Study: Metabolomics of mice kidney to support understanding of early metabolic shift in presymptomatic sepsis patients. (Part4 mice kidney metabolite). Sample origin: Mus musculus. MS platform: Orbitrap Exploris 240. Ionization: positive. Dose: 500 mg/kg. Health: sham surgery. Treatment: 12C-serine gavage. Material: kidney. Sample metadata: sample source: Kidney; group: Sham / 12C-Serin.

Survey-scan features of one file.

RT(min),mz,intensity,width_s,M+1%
7.11,834.943,7.2e5,6,-
7.11,620.343,6.8e5,3,-
7.11,656.173,6.7e5,3,-
7.11,660.171,6.4e5,3,-
7.11,784.941,5.9e5,4,70
7.11,228.232,5.1e5,3,-
7.11,780.792,3.8e5,3,-
7.11,167.107,3.2e5,4,-
7.11,199.180,2.4e5,13,-
7.13,639.497,1.5e6,3,-
7.13,639.210,1.4e6,3,-
7.13,698.908,1.4e6,3,98
7.13,146.118,1.3e6,5,-
7.13,770.427,9.4e5,3,-
7.13,899.286,6.0e5,3,-
7.13,970.773,5.8e5,3,-
7.13,783.402,4.1e5,3,-
7.13,754.393,3.8e5,3,209
7.13,297.158,3.7e5,3,-
7.14,821.207,1.4e6,3,74
7.14,639.353,1.2e6,3,-
7.14,769.194,1.1e6,3,-
7.14,806.619,1.0e6,3,178
7.14,691.532,9.6e5,3,-
7.14,691.390,9.0e5,3,-
7.14,639.640,8.9e5,3,-
7.14,806.788,6.7e5,3,-
7.14,749.741,6.3e5,3,85
7.14,748.416,4.3e5,3,-
7.15,807.956,7.5e5,3,-
7.15,625.974,7.5e5,4,-
7.15,724.397,7.4e5,5,-
7.15,863.978,7.1e5,3,-
7.15,648.043,6.9e5,3,144
7.15,752.738,6.8e5,3,76
7.15,626.066,6.8e5,3,-
7.15,740.841,5.9e5,3,-
7.15,815.452,4.6e5,3,-
7.15,766.638,3.5e5,3,122
7.15,752.073,3.1e5,4,-
7.16,750.741,1.8e6,4,-
7.16,688.170,1.6e6,3,114
7.16,860.337,1.4e6,3,-
7.16,860.463,1.4e6,3,-
7.16,750.183,1.4e6,3,-
7.16,844.081,1.3e6,3,-
7.16,844.333,1.3e6,3,-
7.16,750.852,1.2e6,3,-
7.16,675.267,1.0e6,4,120
7.16,844.207,1.0e6,3,-
7.16,860.087,9.8e5,3,72
7.16,843.956,9.6e5,3,102
7.16,740.555,9.0e5,5,-
7.16,897.000,8.2e5,2,-
7.16,740.414,8.1e5,4,-
7.16,764.412,8.1e5,3,-
7.16,767.186,7.9e5,4,-
7.16,765.416,7.7e5,3,64
7.16,332.197,7.2e5,3,-
7.16,860.713,7.0e5,3,-
7.16,859.961,6.6e5,3,-
7.16,625.792,6.4e5,3,-
7.16,614.244,6.3e5,3,-
7.16,752.960,5.8e5,3,-
7.16,614.152,4.8e5,3,-
7.16,675.968,4.5e5,3,-
7.16,770.962,4.4e5,6,-
7.16,761.248,4.3e5,3,-
7.16,690.569,4.2e5,3,-
7.16,756.395,4.2e5,3,-
7.16,847.961,3.8e5,7,-
7.16,677.665,3.8e5,3,-
7.16,677.765,3.6e5,3,-
7.16,678.372,3.5e5,5,-
7.16,860.837,3.2e5,3,-
7.16,735.394,2.8e5,5,-
7.17,865.474,1.6e6,3,141
7.17,786.098,1.1e6,3,-
7.17,786.264,1.0e6,2,-
7.17,699.981,8.7e5,3,-
7.17,699.580,8.1e5,3,-
7.17,777.201,7.6e5,3,154
7.17,674.086,7.3e5,3,-
7.17,358.270,7.2e5,7,-
7.17,716.611,6.6e5,3,68
7.17,577.368,6.3e5,3,-
7.17,777.088,6.2e5,4,-
7.17,716.727,6.0e5,3,-
7.17,874.352,4.2e5,3,-
7.17,107.085,4.0e5,5,-
7.17,786.598,4.0e5,4,-
7.17,847.712,3.7e5,4,-
7.17,169.122,3.5e5,4,-
7.17,781.432,3.0e5,3,-
7.17,429.308,3.0e5,3,-
7.18,777.310,1.6e6,3,-
7.18,777.423,1.6e6,3,-
7.18,699.680,1.4e6,3,-
7.18,378.239,1.3e6,3,-
7.18,699.880,1.1e6,3,-
